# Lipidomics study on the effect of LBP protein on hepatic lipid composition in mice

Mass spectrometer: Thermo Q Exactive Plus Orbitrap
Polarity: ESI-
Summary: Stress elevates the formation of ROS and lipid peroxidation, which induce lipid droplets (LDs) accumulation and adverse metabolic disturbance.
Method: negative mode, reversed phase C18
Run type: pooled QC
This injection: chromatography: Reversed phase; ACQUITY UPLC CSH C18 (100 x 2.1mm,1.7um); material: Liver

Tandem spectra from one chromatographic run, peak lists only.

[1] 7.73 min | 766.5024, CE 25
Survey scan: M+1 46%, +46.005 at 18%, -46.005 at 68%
**Vs >50%** 303.233 766.509
**S 20-50%** 255.233 706.560
**M 5-20%** 480.269 259.243 168.042
**W <5%** 168.006 253.216 279.233 254.220 391.229 78.958

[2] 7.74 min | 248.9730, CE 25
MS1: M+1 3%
**Vs >50%** 248.973
**W <5%** 248.911 249.034 249.150

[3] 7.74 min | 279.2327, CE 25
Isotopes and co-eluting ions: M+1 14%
**Vs >50%** 279.233
**W <5%** 168.048

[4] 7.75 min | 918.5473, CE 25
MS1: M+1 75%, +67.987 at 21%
**Vs >50%** 112.985
**M 5-20%** 918.554 301.224 327.232
**W <5%** 283.242 279.233 786.503 310.696 93.006

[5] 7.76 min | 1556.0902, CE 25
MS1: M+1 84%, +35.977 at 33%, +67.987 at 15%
**Vs >50%** 740.524 279.233
**S 20-50%** 253.217
**M 5-20%** 478.294
**W <5%** 800.547 82.280 740.368 740.681 229.023 1406.265 168.042 550.685

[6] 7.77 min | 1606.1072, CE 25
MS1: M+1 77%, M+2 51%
**Vs >50%** 279.233 790.540 740.525 303.233
**S 20-50%** 253.217
**M 5-20%** 504.312
**W <5%** 478.294 279.198 259.243 87.837 850.567 257.533 163.241 168.045 82.280 528.319 126.222 661.693 238.787 144.897 110.937

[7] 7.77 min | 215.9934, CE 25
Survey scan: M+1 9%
**Vs >50%** 215.993
**W <5%** 144.008

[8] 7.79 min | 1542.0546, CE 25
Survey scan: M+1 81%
**Vs >50%** 786.510 327.233 279.233
**S 20-50%** 283.242
**M 5-20%** 476.278 301.237
**W <5%** 196.037 458.271 98.264 126.214 87.390 140.011 88.970 364.407 394.816 144.886 146.199

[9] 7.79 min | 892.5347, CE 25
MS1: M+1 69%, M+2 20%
**Vs >50%** 112.985 892.535
**S 20-50%** 255.232
**M 5-20%** 327.233 87.007 391.226 152.995 301.236 168.036 797.232
**W <5%** 144.887 770.673 110.929

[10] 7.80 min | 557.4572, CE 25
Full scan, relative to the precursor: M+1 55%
**Vs >50%** 557.458
**S 20-50%** 301.214
**M 5-20%** 495.473 89.026 148.911 207.936 140.927

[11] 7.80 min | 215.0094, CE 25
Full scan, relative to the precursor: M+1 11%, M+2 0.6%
**Vs >50%** 215.009
**W <5%** 215.128 214.960 215.048 215.058

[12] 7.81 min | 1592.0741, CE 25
**Vs >50%** 327.233 786.510 279.233 787.513
**S 20-50%** 283.243 328.236 476.280
**M 5-20%** 280.236 284.246 477.280 303.234 301.237 301.200 140.011 196.037
**W <5%** 229.197 942.316 709.977 1417.032 78.958 1556.795 92.245 330.422 322.532 147.159 164.579 126.992

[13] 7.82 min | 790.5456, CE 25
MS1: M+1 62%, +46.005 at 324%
**Vs >50%** 303.233
**S 20-50%** 279.233 790.539
**M 5-20%** 504.309 259.243
**W <5%** 168.042 224.068

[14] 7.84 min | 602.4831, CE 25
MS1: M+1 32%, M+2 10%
**Vs >50%** 602.483
**W <5%** 301.230 144.891 115.999

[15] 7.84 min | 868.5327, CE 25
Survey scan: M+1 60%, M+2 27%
**Vs >50%** 112.985
**M 5-20%** 301.232
**W <5%** 740.511 868.529 736.497 279.232 303.233 727.089 413.897 110.936

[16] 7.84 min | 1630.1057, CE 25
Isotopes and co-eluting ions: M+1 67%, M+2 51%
**Vs >50%** 790.541 303.233 764.524 301.215
**S 20-50%** 279.233 255.233
**M 5-20%** 504.313 257.227 480.311 823.568 850.566 168.042 768.308 554.563
**W <5%** 101.372 921.484 109.752 120.829 117.517 301.254

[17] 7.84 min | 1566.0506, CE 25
**Vs >50%** 786.506 327.233 279.233
**S 20-50%** 283.242 303.232
**M 5-20%** 476.278 110.942 301.221 411.356 1300.588 474.113 1119.381 229.425 77.548 636.608 325.835 340.194 253.218 87.874
**W <5%** 98.277

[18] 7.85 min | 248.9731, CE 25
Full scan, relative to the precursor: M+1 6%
**Vs >50%** 248.973
**W <5%** 248.911 249.035

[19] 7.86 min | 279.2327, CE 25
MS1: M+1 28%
**Vs >50%** 279.233
**W <5%** 107.938

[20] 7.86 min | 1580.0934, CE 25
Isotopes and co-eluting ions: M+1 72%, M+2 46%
**Vs >50%** 764.526 279.233 740.523 301.215
**S 20-50%** 253.218 255.232
**M 5-20%** 281.247 480.317 823.544 341.618 167.396 388.013 138.792 168.044 954.910
**W <5%** 406.876 245.110 149.460

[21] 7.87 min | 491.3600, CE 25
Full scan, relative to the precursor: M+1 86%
**Vs >50%** 275.070 301.224 110.933 201.898 285.165 219.192

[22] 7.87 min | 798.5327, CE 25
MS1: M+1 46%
**Vs >50%** 798.535 281.249 305.249
**S 20-50%** 306.251 282.253 738.506 480.310 255.233 303.233
**M 5-20%** 275.201 304.236 283.263 301.235 273.222 279.231 225.010 140.011 152.996

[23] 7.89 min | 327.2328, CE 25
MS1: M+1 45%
**Vs >50%** 327.230 283.243 301.225
**M 5-20%** 75.008 77.873 135.120 110.944

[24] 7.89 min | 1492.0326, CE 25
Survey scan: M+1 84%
**Vs >50%** 303.232 736.494
**S 20-50%** 253.217
**M 5-20%** 279.232 745.502 450.262 301.235 301.200
**W <5%** 404.099 202.770 408.815 196.038 110.934 140.011 744.747 393.232 490.975 121.002 115.858

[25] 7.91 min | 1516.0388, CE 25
**Vs >50%** 760.494 303.233 281.228 255.234 736.496
**S 20-50%** 325.217 253.217
**M 5-20%** 279.233 228.513 745.504 452.277 301.223 110.938 110.929 98.271 349.984 173.032 168.269

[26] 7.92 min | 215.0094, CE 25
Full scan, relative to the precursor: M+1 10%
**Vs >50%** 215.009
**W <5%** 215.059 215.127

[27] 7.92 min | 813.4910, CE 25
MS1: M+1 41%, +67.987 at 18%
**Vs >50%** 745.503 279.233
**S 20-50%** 255.233
**M 5-20%** 303.234 152.995 330.251 304.237 329.248
**W <5%** 391.225 483.272 745.348 753.529

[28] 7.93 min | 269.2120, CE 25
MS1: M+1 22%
**Vs >50%** 269.212
**W <5%** 99.068

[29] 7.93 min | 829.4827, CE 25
**Vs >50%** 280.236 761.496 769.549 279.233 281.240
**S 20-50%** 255.233 282.234 326.220 745.501 325.218
**M 5-20%** 256.236 304.236 453.282 303.232 301.214 110.935 426.063 144.891 103.915

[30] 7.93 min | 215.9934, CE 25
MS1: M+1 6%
**Vs >50%** 215.993
**W <5%** 144.008
